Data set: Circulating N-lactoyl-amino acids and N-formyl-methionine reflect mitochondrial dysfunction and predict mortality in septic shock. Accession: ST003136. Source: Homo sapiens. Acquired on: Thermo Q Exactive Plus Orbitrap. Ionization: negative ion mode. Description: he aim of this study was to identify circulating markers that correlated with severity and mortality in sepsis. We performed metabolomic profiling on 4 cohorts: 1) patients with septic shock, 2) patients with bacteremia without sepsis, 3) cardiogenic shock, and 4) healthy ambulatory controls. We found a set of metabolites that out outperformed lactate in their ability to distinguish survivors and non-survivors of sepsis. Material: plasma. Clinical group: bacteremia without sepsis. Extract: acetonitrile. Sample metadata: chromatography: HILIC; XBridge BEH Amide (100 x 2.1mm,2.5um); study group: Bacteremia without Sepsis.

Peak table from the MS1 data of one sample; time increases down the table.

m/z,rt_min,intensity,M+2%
714.509,1.57,3.0e5,-
135.056,1.57,2.6e5,-
790.562,1.57,2.5e5,-
337.237,1.57,2.4e5,-
429.301,1.57,2.4e5,-
827.594,1.57,2.3e5,-
389.129,1.57,2.0e5,-
171.012,1.57,1.7e5,-
180.103,1.57,1.7e5,-
93.012,1.57,9.9e4,-
279.614,1.59,6.7e5,-
128.035,1.59,6.5e5,-
167.108,1.59,5.7e5,-
742.540,1.59,4.1e5,-
434.140,1.59,3.8e5,-
167.035,1.59,3.2e5,-
315.254,1.59,3.2e5,-
463.100,1.59,2.9e5,-
471.196,1.59,2.2e5,-
431.316,1.59,2.0e5,-
313.238,1.59,2.0e5,-
387.184,1.59,1.7e5,-
267.090,1.59,1.1e5,-
72.993,1.59,6.9e4,-
136.040,1.59,5.8e4,-
243.197,1.59,5.7e4,-
217.062,1.59,5.5e4,-
759.566,1.61,7.5e5,-
98.025,1.61,6.2e5,-
202.051,1.61,5.8e5,-
151.040,1.61,5.4e5,-
509.289,1.61,4.8e5,-
183.103,1.61,4.5e5,-
449.212,1.61,4.2e5,-
125.900,1.61,3.8e5,-
430.296,1.61,3.7e5,-
857.518,1.61,3.5e5,-
787.597,1.61,3.4e5,-
861.550,1.61,2.9e5,-
733.550,1.61,2.5e5,-
253.145,1.61,2.4e5,-
833.519,1.61,2.3e5,-
155.108,1.61,2.2e5,-
215.165,1.61,2.2e5,-
461.367,1.61,2.1e5,-
483.273,1.61,2.1e5,-
173.118,1.61,2.0e5,-
121.102,1.61,1.6e5,-
201.150,1.61,1.5e5,-
82.954,1.61,1.5e5,-
211.134,1.61,1.4e5,-
199.134,1.61,1.3e5,-
311.223,1.61,1.2e5,-
219.077,1.61,1.1e5,-
389.271,1.61,1.0e5,-
227.202,1.63,6.3e5,-
208.976,1.63,1.5e5,-
187.098,1.63,1.1e5,-
117.056,1.63,8.5e4,-
138.056,1.63,6.4e4,-
211.059,1.65,3.9e5,-
159.103,1.65,3.6e5,-
626.346,1.65,3.3e5,-
85.030,1.65,2.6e5,-
217.988,1.65,1.6e5,-
628.361,1.65,1.1e5,-
197.082,1.65,8.8e4,-
744.566,1.65,7.6e4,-
125.036,1.65,5.9e4,-
609.331,1.65,5.3e4,-
255.114,1.65,5.2e4,-
565.363,1.67,6.8e5,-
177.040,1.67,3.1e5,-
604.361,1.67,2.8e5,-
141.092,1.67,2.8e5,-
481.281,1.67,2.7e5,-
584.357,1.67,1.5e5,-
652.420,1.67,1.4e5,-
247.082,1.67,1.4e5,-
585.353,1.67,1.0e5,-
253.135,1.67,1.0e5,-
160.868,1.67,1.0e5,-
508.339,1.67,9.9e4,-
650.404,1.67,9.7e4,-
397.223,1.67,9.3e4,-
297.124,1.67,9.3e4,-
133.066,1.67,6.3e4,-
604.326,1.67,5.5e4,-
563.347,1.69,5.3e5,-
568.362,1.69,3.7e5,-
585.331,1.69,2.3e5,-
449.255,1.69,1.7e5,-
504.307,1.69,1.6e5,-
526.294,1.69,1.2e5,-
600.331,1.69,1.1e5,-
648.389,1.69,8.8e4,-
128.072,1.69,8.2e4,-
566.346,1.69,8.2e4,-
583.338,1.69,7.0e4,-
219.987,1.69,6.3e4,-
370.099,1.69,6.0e4,-
110.976,1.69,5.4e4,-
424.198,1.69,5.1e4,-
163.941,1.69,4.0e4,-
216.831,1.69,3.8e4,-
120.038,1.69,3.1e4,-
556.326,1.70,7.4e5,-
624.388,1.70,5.5e5,7
478.295,1.70,4.4e5,-
540.331,1.70,4.2e5,-
361.166,1.70,1.8e5,-
328.162,1.70,1.5e5,-
409.236,1.70,1.4e5,-
535.315,1.70,1.3e5,-
540.365,1.70,1.1e5,-
576.331,1.70,8.6e4,-
530.302,1.70,7.7e4,-
156.012,1.70,7.1e4,-
214.833,1.70,6.1e4,-
257.070,1.70,3.8e4,-
224.803,1.70,3.3e4,-
476.278,1.72,7.6e5,-
581.321,1.72,1.2e5,-
150.921,1.72,6.0e4,-
152.919,1.72,4.6e4,-
452.279,1.74,6.0e5,-
526.315,1.74,2.2e5,-
129.039,1.74,1.4e5,-
212.835,1.74,8.1e4,-
159.887,1.74,5.6e4,-
420.124,1.74,2.1e4,-
129.052,1.76,4.6e5,-
243.899,1.76,3.4e5,-
129.007,1.76,2.6e5,-
161.914,1.76,1.5e5,-
223.798,1.76,1.4e5,-
221.801,1.76,1.2e5,-
245.895,1.76,1.1e5,-
162.940,1.76,1.0e5,-
225.796,1.76,8.1e4,-
819.552,1.76,7.7e4,-
185.890,1.76,5.4e4,-
212.909,1.76,5.2e4,-
843.659,1.76,4.7e4,-
847.583,1.76,4.1e4,-
171.958,1.76,3.5e4,-
843.552,1.76,3.2e4,-
115.940,1.76,3.1e4,-
187.888,1.76,3.1e4,-
214.033,1.78,1.1e5,-
281.101,1.78,9.9e4,-
821.567,1.78,7.7e4,-
871.690,1.78,4.8e4,-
263.023,1.78,4.7e4,-
221.875,1.78,4.6e4,-
764.557,1.78,4.4e4,-
870.677,1.78,3.8e4,-
398.124,1.78,3.5e4,-
425.124,1.78,2.8e4,-
179.057,1.80,2.1e5,-
129.073,1.80,8.1e4,-
169.018,1.80,5.3e4,-
194.856,1.80,4.7e4,-
139.040,1.80,2.5e4,-
116.072,1.80,2.0e4,-
134.895,1.82,4.9e5,-
129.031,1.82,1.6e5,-
136.891,1.82,1.5e5,-
216.078,1.82,1.5e5,-
153.019,1.82,6.9e4,-
394.056,1.82,6.6e4,-
169.048,1.82,6.4e4,-
196.853,1.82,5.5e4,-
135.895,1.82,4.2e4,-
857.519,1.82,2.9e4,-
174.996,1.82,2.9e4,-
143.991,1.82,2.8e4,-
335.223,1.82,2.4e4,-
117.030,1.84,5.2e5,-
132.868,1.84,5.0e5,-
134.865,1.84,2.9e5,-
169.834,1.84,2.1e5,-
167.837,1.84,1.9e5,-
171.103,1.84,1.5e5,-
136.863,1.84,1.4e5,-
172.088,1.84,1.1e5,-
171.832,1.84,9.9e4,-
101.981,1.84,7.9e4,-
200.093,1.84,6.8e4,-
171.986,1.84,3.8e4,-
138.860,1.84,3.7e4,-
218.969,1.84,3.1e4,-
228.205,1.84,2.7e4,-
167.071,1.84,1.9e4,-
130.066,1.86,3.2e5,-
164.035,1.86,1.6e5,-
115.035,1.86,7.5e4,-
174.056,1.86,6.5e4,-
331.061,1.86,4.1e4,-
156.103,1.86,3.1e4,-
